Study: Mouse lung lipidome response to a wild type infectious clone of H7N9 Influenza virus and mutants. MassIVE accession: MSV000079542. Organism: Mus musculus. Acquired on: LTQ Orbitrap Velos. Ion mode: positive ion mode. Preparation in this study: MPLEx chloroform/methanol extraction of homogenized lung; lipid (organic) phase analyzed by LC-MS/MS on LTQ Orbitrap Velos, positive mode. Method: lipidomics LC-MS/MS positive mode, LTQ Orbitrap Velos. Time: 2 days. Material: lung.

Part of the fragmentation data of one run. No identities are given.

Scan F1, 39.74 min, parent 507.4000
 mass/charge         Int.
     155.115            5
     447.285            5
     448.378            5
     461.463           12
     462.366          100
     463.260            3
     465.238            7
     489.445           21
     490.497            4

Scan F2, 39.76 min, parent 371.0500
 mass/charge         Int.
     129.034            6
     147.066            7
     195.025           15
     241.119            9
     259.194           26
     294.957           10
     311.143            6
     329.017           72
     353.046           17
     355.113          100

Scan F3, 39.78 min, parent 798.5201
 mass/charge         Int.
     183.971           36
     221.986            7
     459.283           22
     460.265           27
     496.444           12
     513.391            3
     544.342            4
     599.593          100
     603.617            3
     613.623           44
     626.487           22
     640.200            4
     645.849            3
     657.612            9
     658.521            4
     686.687            4
     696.589            5
     697.602           12
     700.681            4
     727.458            3
     738.621            6
     739.615           16
     740.601            4
     779.717            6
     780.649           97
     781.520            4

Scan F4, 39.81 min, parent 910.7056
 mass/charge         Int.
     283.080           44
     343.207           29
     383.259           14
     406.282           19
     432.162           20
     467.014           15
     468.510           16
     470.331           16
     491.354           12
     587.576           34
     601.627           15
     624.572           20
     628.782           22
     650.602           88
     651.614           39
     669.723           13
     725.661           32
     739.705           12
     789.841           13
     791.605          100
     792.535           45
     793.780           16
     798.001           17
     812.865           14
     823.640           33
     824.655           31
     825.435           26
     839.722           19
     852.738           31
     853.562           24
     873.613           12
     875.522           15
     878.597           13
     892.723           87
     893.639           28
     910.709           82

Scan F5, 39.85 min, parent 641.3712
 mass/charge         Int.
     194.955          100
     301.348            4
     311.230            4
     355.229            3
     433.250            4
     434.237            6
     435.255            5
     456.404           10
     515.651            3
     567.231            3
     577.764            3
     578.763            4
     581.415            4
     583.260            6
     584.338            3
     585.344            3
     595.735            8
     623.034           10
     623.667           12
     624.398            8

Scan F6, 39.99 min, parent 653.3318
 mass/charge         Int.
     353.141            6
     369.225            4
     383.169            3
     391.077           23
     417.242            3
     447.152          100
     597.278           21

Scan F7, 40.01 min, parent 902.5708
 mass/charge         Int.
     287.074           47
     455.479           15
     456.368           18
     469.369           31
     470.458           16
     502.323            5
     552.559            5
     572.244            5
     575.871            5
     603.647            7
     620.287            7
     636.574            5
     639.741            9
     647.404            5
     697.679            7
     714.464            5
     717.660           18
     744.492            5
     782.659            9
     791.899            5
     794.806            7
     801.693            5
     804.695            6
     814.886           11
     815.613          100
     816.813           40
     817.644           83
     818.479           13
     820.641            8
     826.619            9
     842.642           32
     843.691           13
     844.541           17
     866.483            8
     884.650           40
     885.925            7

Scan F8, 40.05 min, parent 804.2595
 mass/charge         Int.
     184.009           12
     207.035            3
     222.988            9
     266.977            9
     281.055           46
     297.062           19
     340.959           13
     355.007           33
     371.033           65
     389.013            9
     415.010            3
     429.024           63
     445.083           45
     503.043          100
     519.192           31
     605.590           10
     609.491            4
     618.625            7
     619.532           27
     632.517            4
     663.672            5
     717.573            7
     725.190            5
     740.595           13
     741.228           54
     745.578           17
     759.544            3
     761.490            4
     785.604            7
     786.548           17

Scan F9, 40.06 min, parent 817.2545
 mass/charge         Int.
     184.072          100
     185.076           11
     195.001            4
     198.973           46
     513.253            3
     535.241            3

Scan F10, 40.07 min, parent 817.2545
 mass/charge         Int.
     184.036           56
     185.058            7
     198.943           23
     219.238           10
     463.306            6
     470.308            9
     513.436            7
     526.405            7
     535.338           10
     565.465           11
     566.654            6
     599.667           44
     600.624           24
     630.706           14
     631.707           78
     632.612          100
     645.615           31
     663.712            5
     676.654            9
     687.654            5
     688.547           27
     697.645            8
     719.599            6
     742.758            5
     743.778           16
     744.624            5
     756.645            7
     757.667           12
     758.690            9
     770.694            7
     772.592            9
     781.573            5
     785.592            9
     798.843           30
     799.774           45
     800.714            4

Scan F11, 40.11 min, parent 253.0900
 mass/charge         Int.
     111.132            4
     121.069            4
     123.108            5
     157.129            3
     161.092            3
     169.032           10
     171.171            3
     177.024            4
     193.100           13
     195.066           78
     197.171            8
     207.138           10
     210.984           97
     217.210           23
     225.191            8
     235.110          100
     236.052            6

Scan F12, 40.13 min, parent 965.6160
 mass/charge         Int.
     385.218           18
     460.445           13
     477.370           16
     521.334           12
     569.370           21
     596.288           13
     597.082           11
     604.531           19
     634.535           21
     655.702           11
     670.494           17
     694.267           13
     703.704           12
     709.619           12
     717.622           14
     753.392           11
     757.624           10
     771.858           12
     775.721           13
     812.788           24
     813.723           11
     818.745           26
     819.640           66
     843.891           14
     851.707           12
     861.523           26
     878.623           20
     880.655           97
     881.662           11
     905.625           61
     907.386           71
     919.013           21
     921.708           19
     929.898           42
     933.501           18
     947.754          100

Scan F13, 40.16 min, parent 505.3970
 mass/charge         Int.
     281.041            8
     283.122            6
     347.085            4
     360.242            4
     371.200            8
     393.327            4
     403.373            3
     416.977            6
     418.464            8
     427.486            6
     434.249            3
     445.516            6
     447.005            5
     459.443           10
     460.452          100
     487.562           34
     488.327           13
     489.226           13
     496.858           11

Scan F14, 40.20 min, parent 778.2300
 mass/charge         Int.
     183.970           88
     281.033           10
     283.049            9
     297.048           10
     298.964            6
     355.098           10
     356.260            6
     357.109            6
     361.310           42
     371.122           12
     372.073           10
     373.101           15
     390.325            7
     391.256            5
     392.344            5
     418.222           87
     429.065           17
     430.176           15
     431.106           17
     445.103           12
     447.117           19
     492.380            5
     503.199           14
     504.132           11
     505.090           30
     519.192            7
     521.197            7
     538.317            5
     593.587            8
     606.531            6
     637.680            8
     717.500            6
     741.658            7
     743.058          100
     759.786           17
     760.568           62

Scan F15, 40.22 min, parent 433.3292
 mass/charge         Int.
      99.115           15
     127.035           48
     141.037           58
     148.944           21
     210.857            4
     274.993          100
     287.996            3
     289.131           85
     293.125           29
     307.150           28
     318.735            4
     320.861           31
     322.918           27
     345.063            4
     370.242            4
     415.298           18
     416.270            6
     433.331            9

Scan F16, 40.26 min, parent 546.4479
 mass/charge         Int.
     447.309          100
     483.268            3
     528.386           11
     529.351           17

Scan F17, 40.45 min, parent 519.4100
 mass/charge         Int.
     123.041            6
     281.073           23
     289.252            5
     313.268            6
     327.320           10
     331.253            9
     344.284            6
     365.272            6
     371.200            8
     375.397            8
     388.384            8
     392.228            5
     415.106            9
     419.417            7
     422.699            5
     436.976           12
     438.452           10
     443.358            5
     445.394           18
     455.346           10
     456.469            6
     459.441           20
     460.341           12
     461.420           28
     463.411            8
     473.698           10
     474.393           55
     483.467           12
     489.387            5
     490.422            7
     491.450            8
     500.543            8
     501.505          100
     502.381           42
     503.325           38
     504.389            7

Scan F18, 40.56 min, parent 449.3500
 mass/charge         Int.
      85.077           20
      86.064            9
      99.108           17
     100.090           11
     141.028           63
     142.086           50
     143.095           11
     148.968            6
     149.902            5
     150.948            4
     288.223            6
     289.127           40
     290.089          100
     291.103           95
     307.217            4
     308.101           14
     309.119           20
     431.326           11

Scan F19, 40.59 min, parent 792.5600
 mass/charge         Int.
     437.198           36
     463.200           10
     575.536           95
     605.618           13
     606.562           20
     607.570          100
     621.552            4
     651.533           17
     729.407            4
     774.765            5
     775.495            6

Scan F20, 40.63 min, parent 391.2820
 mass/charge         Int.
      71.091           13
     113.076           32
     148.992           99
     166.972           23
     261.124           26
     279.140          100
     280.004            4
     373.298           10

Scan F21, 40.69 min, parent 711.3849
 mass/charge         Int.
     369.241            6
     425.439            3
     530.705            5
     587.613            7
     610.571            4
     613.597            8
     623.456            5
     647.398            5
     648.570           21
     651.335            4
     652.760            8
     653.401           76
     665.465            5
     666.472          100
     692.710            5
     693.462            8
     694.598            5

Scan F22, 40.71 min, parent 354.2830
 mass/charge         Int.
     103.056          100
     175.026           72
     309.281            3
     336.327            9
     337.208           35

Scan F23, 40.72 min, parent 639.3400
 mass/charge         Int.
     281.128            1
     282.134            1
     311.139            3
     312.142            3
     313.145            1
     337.191            1
     338.193            2
     339.197            1
     367.202            4
     368.205            6
     369.207            3
     375.110            3
     376.113            3
     377.116            1
     385.211            1
     386.216            1
     431.172           12
     432.176           19
     433.178           10
     639.345          100

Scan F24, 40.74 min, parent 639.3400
 mass/charge         Int.
     280.826            3
     311.178            5
     312.157            5
     338.210            6
     353.320            8
     354.242            5
     367.210            8
     368.193           13
     369.144            5
     375.092           32
     376.061           43
     377.073           15
     386.187            3
     418.162            4
     431.147           58
     432.139          100
     433.151           41
     434.022            4
     582.288            4
     583.238            7
     621.458            4

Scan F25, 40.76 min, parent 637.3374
 mass/charge         Int.
     281.089            3
     311.101            4
     337.185            4
     353.150            7
     367.188           12
     375.081           41
     385.187            4
     417.169            4
     431.162          100
     432.094            6
     581.256            9

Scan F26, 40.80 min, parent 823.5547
 mass/charge         Int.
      95.968            3
     102.054            5
     120.965           20
     124.036            6
     184.072           63
     185.075            7
     195.058            3
     222.012          100
     223.016            9
     260.879            3
     278.855            4
     305.978           18
     341.300            5
     368.658            3
     385.277            5
     460.797            4
     537.272            4
     560.252            4
     602.522           13
     611.885            3
     624.501            8
     640.488            5

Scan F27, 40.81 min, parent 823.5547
 mass/charge         Int.
     184.073           21
     222.009           74
     223.030           13
     293.135           11
     305.975           18
     311.304           11
     385.362           29
     561.410           12
     576.550           14
     577.404           13
     623.595            9
     628.823           19
     638.591          100
     639.515           10
     651.639           19
     682.672           15
     688.544            9
     699.377           18
     721.642           11
     722.647           38
     723.458            9
     725.775           13
     742.689           12
     747.348           10
     760.636           16
     763.682           20
     764.572           37
     765.545           16
     767.630            9
     778.591           20
     784.129            9
     787.597           13
     788.717           12
     804.733           11
     805.712           76
     806.654           26

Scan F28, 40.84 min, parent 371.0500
 mass/charge         Int.
     128.970           11
     146.969            9
     195.007           30
     241.152            9
     259.108           33
     268.745            5
     295.016           14
     311.060           10
     325.402            6
     329.022          100
     353.040           29
     354.140            3
     355.050           26

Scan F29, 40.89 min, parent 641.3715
 mass/charge         Int.
     194.966          100
     312.328            3
     353.252            7
     385.166            7
     433.315            3
     456.393            7
     469.498            3
     517.496           14
     542.569            3
     553.578            3
     560.506            4
     569.500            3
     570.556            3
     578.536            6
     581.417            5
     582.378            4
     583.318            7
     585.374            5
     596.538            5
     605.617            5
     610.404            3
     623.411           22
     624.550            4

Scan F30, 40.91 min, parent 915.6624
 mass/charge         Int.
      95.883            6
     211.015            7
     215.024            6
     243.855            6
     260.871            6
     277.299            7
     286.988          100
     295.797            6
     323.788            5
     366.654            6
     469.328           35
     515.181            6
     612.576            6
     718.528            6
     745.279            6
     770.477           15
